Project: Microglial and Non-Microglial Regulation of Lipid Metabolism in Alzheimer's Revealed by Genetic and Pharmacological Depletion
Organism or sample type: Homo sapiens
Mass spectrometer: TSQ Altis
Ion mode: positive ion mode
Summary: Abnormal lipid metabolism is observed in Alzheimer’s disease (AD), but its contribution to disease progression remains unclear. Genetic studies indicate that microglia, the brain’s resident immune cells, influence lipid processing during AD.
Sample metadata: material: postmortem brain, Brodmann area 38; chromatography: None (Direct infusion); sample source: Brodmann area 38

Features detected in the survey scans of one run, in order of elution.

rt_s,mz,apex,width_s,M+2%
53,615.5,4.2e5,6,-
53,806.1,4.2e5,265,-
53,885.1,3.7e5,13,-
53,866.2,3.4e5,254,-
53,858.9,3.0e5,6,-
53,906.4,3.0e5,269,-
53,894.3,2.8e5,16,-
53,883.1,2.8e5,7,-
53,886.7,2.8e5,20,-
54,831.6,6.8e5,7,-
54,704.5,6.4e5,24,-
54,517.2,4.2e5,26,-
54,870.9,3.4e5,35,-
54,918.4,3.2e5,270,-
54,592.1,3.1e5,34,-
54,616.2,3.1e5,296,-
54,884.6,3.1e5,287,-
55,780.6,1.6e6,262,-
55,808.4,4.6e5,8,-
55,921.6,3.6e5,283,-
55,967.8,3.4e5,252,-
55,644.8,3.4e5,254,-
55,633.4,3.4e5,264,-
55,902.3,3.0e5,5,-
55,949.6,3.0e5,9,-
55,997.7,2.9e5,251,-
55,582.1,2.8e5,23,-
55,986.6,2.8e5,255,-
56,735.3,4.4e5,248,-
56,727.2,4.1e5,277,-
56,988.5,3.3e5,256,-
56,621.0,3.3e5,260,-
56,878.4,3.0e5,281,-
56,904.3,2.9e5,252,-
56,648.5,2.9e5,280,-
56,686.1,2.9e5,257,-
56,912.9,2.8e5,256,-
57,538.3,4.4e5,35,-
57,868.5,4.1e5,257,-
57,613.1,3.3e5,274,-
57,688.5,3.1e5,268,-
57,899.3,3.0e5,259,-
57,714.4,2.9e5,292,-
57,870.4,2.9e5,252,-
57,659.1,2.8e5,252,-
57,943.0,2.8e5,250,-
58,777.6,6.3e5,288,-
58,619.3,5.7e5,6,-
58,649.5,3.9e5,278,-
58,749.3,3.7e5,285,-
58,856.6,3.5e5,277,-
58,900.6,3.3e5,308,-
58,601.7,3.2e5,269,-
58,890.5,3.1e5,288,-
58,864.5,3.1e5,264,-
58,886.0,2.9e5,250,-
58,959.1,2.8e5,247,-
59,751.4,4.6e5,253,-
59,736.0,4.5e5,247,-
59,705.8,3.8e5,250,-
59,902.9,3.7e5,286,-
59,678.6,3.4e5,259,-
59,570.5,3.4e5,7,-
59,703.6,3.3e5,282,-
59,716.7,3.3e5,271,-
59,845.6,3.2e5,258,-
59,937.7,3.2e5,252,-
59,963.8,3.1e5,291,-
59,544.5,2.9e5,27,-
60,645.5,4.5e5,259,-
60,747.6,4.4e5,281,-
60,605.0,4.2e5,249,-
60,700.3,4.2e5,252,-
60,733.0,3.8e5,258,-
60,691.7,3.3e5,263,-
60,872.1,3.2e5,267,-
60,629.5,3.2e5,252,-
60,640.8,3.1e5,262,-
60,610.4,2.9e5,295,-
301,852.8,4.0e5,264,-
301,825.9,2.9e5,257,-
302,708.9,3.4e5,249,-
303,886.6,3.0e5,47,-
304,631.5,9.9e5,267,-
304,630.3,3.6e5,250,-
304,634.5,3.5e5,16,-
304,609.6,3.3e5,247,-
304,846.2,3.2e5,262,-
304,993.1,3.0e5,260,-
304,612.2,3.0e5,274,-
304,877.6,2.9e5,291,-
305,674.7,4.5e5,254,-
305,852.5,4.0e5,272,-
305,729.4,3.9e5,261,-
306,957.6,4.5e5,7,-
306,670.0,4.0e5,10,-
306,621.3,3.8e5,14,-
306,927.7,3.0e5,27,-
306,684.7,2.9e5,7,-
306,610.0,2.8e5,6,-
307,692.1,5.3e5,5,-
307,755.0,4.0e5,6,-
307,691.4,3.7e5,281,-
307,709.8,3.5e5,266,-
307,627.1,3.0e5,272,-
307,913.3,3.0e5,10,-
308,733.6,7.6e5,5,-
308,669.1,4.7e5,7,-
308,604.5,3.5e5,259,-
308,721.4,3.3e5,269,-
308,773.0,3.1e5,9,-
308,618.1,2.9e5,256,-
309,748.5,4.0e5,61,-
309,715.6,3.5e5,14,-
309,745.0,3.2e5,5,-
309,662.8,3.1e5,27,-
309,656.2,2.9e5,263,-
309,675.3,5.8e5,85,-
309,602.7,3.3e5,12,-
309,672.5,3.1e5,270,-
309,624.4,3.0e5,6,-
310,654.6,5.2e5,7,-
310,722.6,4.9e5,10,-
310,655.7,3.7e5,11,-
310,638.4,3.2e5,260,-
310,648.0,3.1e5,253,-
310,871.8,2.9e5,260,-
310,860.2,2.9e5,10,-
310,644.3,2.8e5,10,-
311,779.9,6.5e5,7,-
311,911.5,3.8e5,280,-
311,611.3,3.2e5,13,-
311,890.9,2.8e5,253,-
312,618.9,3.9e5,26,-
312,844.9,3.7e5,5,-
312,623.1,3.4e5,270,-
312,677.9,3.0e5,26,-
312,717.2,2.9e5,26,-
313,622.3,4.4e5,262,-
313,827.6,4.1e5,265,-
313,707.4,3.4e5,274,-
313,646.0,3.0e5,16,-
313,753.3,5.9e5,6,-
314,723.8,7.0e5,7,-
314,700.4,3.7e5,18,-
314,618.4,3.1e5,16,-
314,687.4,2.9e5,19,-
314,895.9,2.8e5,18,-
315,776.3,4.6e5,7,-
315,646.5,3.9e5,16,-
315,872.6,3.7e5,281,-
315,713.9,3.2e5,10,-
315,830.9,3.1e5,6,-
315,612.7,3.0e5,9,-
315,869.7,2.8e5,18,-
316,664.7,7.9e5,8,-
316,752.4,6.8e5,8,-
316,722.2,5.0e5,22,-
316,631.0,3.8e5,12,-
316,662.2,3.5e5,303,-
317,803.8,4.7e5,5,-
317,636.6,4.2e5,271,-
317,839.4,3.4e5,6,-
317,652.8,3.2e5,8,-
317,620.0,3.1e5,34,-
317,672.2,2.8e5,28,-
317,624.6,2.8e5,14,-
317,688.6,2.8e5,6,-
317,707.6,3.0e5,5,-
317,827.1,3.0e5,7,-
317,857.1,3.0e5,14,-
317,718.8,2.8e5,7,-
318,602.3,4.9e5,6,-
318,616.8,3.7e5,267,-
318,882.0,2.9e5,7,-
319,665.2,5.6e5,6,-
319,763.3,5.5e5,15,-
319,730.9,3.6e5,9,-
319,929.0,3.0e5,9,-
320,636.4,5.5e5,14,-
320,719.7,4.4e5,11,-
320,668.3,3.0e5,49,-
320,630.6,3.0e5,8,-
321,645.1,4.3e5,9,-
321,710.1,3.3e5,18,-
321,807.1,3.2e5,10,-
321,619.4,3.2e5,18,-
321,996.8,3.1e5,46,-
321,621.5,3.0e5,9,-
321,602.6,2.9e5,14,-
321,883.7,2.8e5,17,-
321,823.7,4.9e5,18,-
321,725.0,4.1e5,14,-
321,951.4,4.1e5,21,-
321,733.4,3.8e5,12,-
321,928.4,3.6e5,8,-
321,744.9,3.5e5,5,-
322,614.5,3.9e5,34,-
322,846.4,3.2e5,3,-
323,808.2,3.7e5,5,-
323,718.5,3.4e5,27,-
323,847.4,3.4e5,15,-
323,629.7,3.2e5,22,-
323,661.2,3.1e5,33,-
324,641.9,7.4e5,4,-
324,644.7,4.2e5,14,-
324,650.0,3.6e5,23,-
324,709.6,3.6e5,36,-
324,876.6,3.4e5,32,-
324,989.8,3.3e5,13,-
324,686.1,3.3e5,14,-
324,715.3,3.3e5,18,-
324,900.1,2.8e5,10,-
325,689.2,4.1e5,299,-
325,730.0,2.9e5,24,-
325,935.1,2.9e5,2,-
326,605.5,6.9e5,19,-
326,723.9,5.1e5,7,-
326,688.7,3.3e5,13,-
326,827.5,3.0e5,9,-
327,743.5,3.8e5,34,-
327,719.1,3.4e5,41,-
327,624.1,3.3e5,18,-
327,649.0,3.2e5,25,-
327,705.9,3.2e5,6,-
328,663.5,6.9e5,8,-
328,892.6,3.9e5,29,-
328,647.0,3.5e5,270,-
328,746.2,3.3e5,4,-
328,611.5,3.2e5,19,-
329,927.9,4.9e5,7,-
329,623.3,3.9e5,32,-
329,620.7,3.8e5,14,-
329,616.6,3.6e5,26,-
329,611.9,3.1e5,24,-
330,691.3,3.9e5,30,-
330,714.1,3.5e5,6,-
330,884.6,2.9e5,33,-
331,675.8,3.4e5,30,-
331,868.4,3.1e5,5,-
331,687.4,2.8e5,10,-
332,748.2,4.4e5,26,-
332,727.0,4.3e5,9,-
332,636.1,4.0e5,12,-
332,641.3,3.3e5,45,-
332,685.8,3.0e5,25,-
332,826.2,2.9e5,11,-
333,665.9,2.8e5,31,-
333,639.5,4.0e5,31,-
333,961.5,3.8e5,5,-
333,730.0,3.5e5,24,-
334,630.3,3.6e5,32,-
334,883.1,3.5e5,14,-
334,686.5,3.4e5,23,-
334,633.0,3.2e5,8,-
335,617.8,3.3e5,21,-
335,732.8,3.3e5,6,-
335,897.3,3.2e5,316,-
335,690.6,2.9e5,35,-
335,720.3,2.8e5,17,-
336,626.7,4.2e5,14,-
336,876.8,3.7e5,23,-
336,615.7,3.5e5,31,-
336,737.9,3.5e5,3,-
336,613.3,3.4e5,12,-
336,876.0,3.2e5,10,-
336,996.3,3.0e5,14,-
337,861.6,6.7e5,5,-
337,625.5,6.1e5,14,-
337,753.9,4.6e5,14,-
337,659.9,3.6e5,9,-
337,698.5,3.5e5,34,-
337,677.1,3.4e5,4,-
337,839.8,3.0e5,8,-
337,830.6,7.2e5,10,-
337,829.7,6.2e5,10,-
337,709.2,4.7e5,7,-
337,673.9,4.0e5,14,-
337,649.5,3.3e5,36,-
337,642.9,3.0e5,34,-
337,864.9,2.8e5,5,-
338,722.5,5.8e5,25,-
338,826.6,4.0e5,37,-
338,635.6,3.9e5,34,-
338,659.5,3.8e5,31,-
338,757.8,3.6e5,9,-
338,994.0,3.5e5,6,-
338,865.9,3.3e5,18,-
338,714.6,3.2e5,18,-
338,702.4,2.9e5,19,-
339,629.9,4.0e5,18,-
339,601.5,4.0e5,14,-
340,760.7,7.9e5,9,-
340,630.6,4.4e5,19,-
340,606.9,3.9e5,19,-
340,715.5,3.4e5,15,-
340,899.1,3.4e5,14,-
340,941.7,3.1e5,16,-
341,845.7,4.7e5,8,-
341,708.8,4.4e5,8,-
341,703.2,3.9e5,26,-
341,621.2,3.9e5,27,-
341,666.4,3.8e5,39,-
341,660.4,3.7e5,51,-
341,864.6,3.5e5,57,-
341,689.2,3.4e5,13,-
341,953.5,3.0e5,34,-
341,868.6,3.0e5,36,-
341,965.5,2.9e5,22,-
341,631.1,4.5e5,4,-
341,852.6,4.5e5,41,-
341,749.0,3.9e5,22,-
341,676.1,3.9e5,14,-
341,714.3,3.6e5,57,-
341,747.8,3.6e5,7,-
341,625.9,3.4e5,5,-
341,897.0,3.2e5,10,-
341,745.6,3.1e5,13,-
341,895.4,3.0e5,8,-
342,890.3,3.9e5,26,-
342,701.2,3.9e5,14,-
343,724.7,5.7e5,10,-
343,612.3,5.1e5,28,-
343,645.7,4.1e5,6,-
343,732.4,3.4e5,13,-
343,623.6,3.1e5,14,-
343,662.6,3.0e5,12,-
343,870.0,2.8e5,19,-
344,902.8,3.7e5,19,-
344,633.9,3.6e5,25,-
344,612.7,3.3e5,8,-
344,613.6,3.3e5,7,-
344,719.5,3.1e5,21,-
344,824.2,3.0e5,15,-
345,708.6,7.5e5,64,-
345,778.4,5.0e5,26,-
345,703.3,4.0e5,18,-
345,705.3,3.9e5,18,-
345,656.8,3.7e5,26,-
345,616.1,3.5e5,11,-
345,716.3,3.2e5,35,-
345,618.8,3.1e5,17,-
345,878.7,3.1e5,299,-
345,655.3,6.9e5,6,-
345,893.5,3.6e5,38,-
345,733.2,3.5e5,17,-
345,643.3,3.4e5,19,-
345,896.5,3.4e5,54,-
345,869.2,3.0e5,21,-
346,755.6,7.3e5,6,-
346,874.6,4.0e5,26,-
346,667.6,3.5e5,17,-
346,634.5,3.3e5,47,-
346,843.3,3.3e5,4,-
346,858.7,3.3e5,34,-
346,635.3,3.2e5,5,-
346,876.5,3.1e5,51,-
346,613.2,3.1e5,18,-
347,852.6,6.7e5,18,-
347,625.1,5.1e5,23,-
347,609.3,4.7e5,34,-
347,921.5,4.4e5,30,-
347,736.0,4.1e5,6,-
347,649.2,3.7e5,31,-
347,670.7,3.3e5,15,-
347,878.4,3.1e5,22,-
347,914.1,2.9e5,7,-
348,729.1,4.6e5,6,-
348,640.4,3.9e5,42,-
348,650.0,3.6e5,18,-
348,830.3,3.0e5,17,-
348,717.3,2.9e5,23,-
349,777.4,5.3e5,25,-
349,961.4,2.9e5,7,-
349,670.0,4.5e5,12,-
349,600.3,4.2e5,8,-
349,699.9,2.9e5,11,-
349,867.0,2.9e5,28,-
349,658.0,2.8e5,11,-
350,689.1,4.2e5,30,-
350,901.6,3.8e5,34,-
350,806.2,3.6e5,8,-
350,951.8,3.1e5,18,-
350,956.6,2.9e5,6,-
351,780.4,8.6e5,4,-
351,961.9,5.0e5,10,-
351,722.1,4.9e5,9,-
351,675.1,4.3e5,16,-
351,749.7,3.9e5,40,-
351,704.3,3.7e5,34,-
352,676.5,4.8e5,10,-
352,751.7,4.2e5,8,-
352,986.8,3.7e5,6,-
352,648.6,2.8e5,14,-
353,678.0,6.2e5,6,-
353,677.1,3.8e5,13,-
353,702.6,3.5e5,17,-
353,772.2,3.3e5,10,-
353,728.1,3.2e5,10,-
353,661.3,2.9e5,6,-
